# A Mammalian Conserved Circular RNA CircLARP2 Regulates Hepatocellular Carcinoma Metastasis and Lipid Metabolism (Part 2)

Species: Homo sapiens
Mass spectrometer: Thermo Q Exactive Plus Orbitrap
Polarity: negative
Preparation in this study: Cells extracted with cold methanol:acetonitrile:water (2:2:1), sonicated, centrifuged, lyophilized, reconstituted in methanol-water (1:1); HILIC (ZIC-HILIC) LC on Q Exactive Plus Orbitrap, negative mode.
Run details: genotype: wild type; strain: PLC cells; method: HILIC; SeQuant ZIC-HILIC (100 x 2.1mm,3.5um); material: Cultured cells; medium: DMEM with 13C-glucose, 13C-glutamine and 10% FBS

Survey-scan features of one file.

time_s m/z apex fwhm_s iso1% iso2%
259 221.154 1.7e6 2 15 -
264 396.891 1.8e6 60 - -
264 312.909 1.6e6 61 - -
264 284.877 2.0e6 51 - -
264 222.841 2.0e6 71 - -
264 174.956 1.7e6 132 - -
265 295.228 2.3e6 5 19 -
266 293.212 2.3e6 4 19 -
267 250.145 4.2e6 2 14 -
267 298.145 2.0e6 2 20 -
269 384.935 1.3e6 38 - -
270 248.960 3.6e6 43 - -
270 316.948 2.5e6 41 - -
270 293.212 1.5e6 2 22 -
270 180.973 1.4e6 44 4 -
270 112.985 6.1e6 62 - -
270 198.931 1.7e6 55 - -
270 328.904 1.7e6 68 - -
275 293.212 3.0e6 2 20 -
275 323.106 2.6e6 16 - -
275 537.097 1.3e6 4 19 -
277 333.135 3.1e7 15 15 5
277 268.147 4.2e6 9 - -
277 621.272 2.5e6 10 41 -
277 481.066 1.3e6 15 27 -
278 197.808 1.3e6 4 - -
278 297.243 4.8e6 2 18 -
278 841.422 1.6e6 7 - -
278 365.073 1.7e7 8 19 7
279 265.148 7.3e8 9 13 5
279 553.285 2.3e7 8 25 7
279 531.303 1.4e7 7 28 7
279 200.859 5.8e6 8 - -
279 134.894 3.5e6 5 - -
279 201.859 1.5e6 7 - -
279 216.853 1.5e6 6 - -
279 136.891 1.2e6 6 - -
279 413.078 2.2e6 13 - -
280 112.985 2.3e6 5 - -
281 541.325 5.2e6 2 29 7
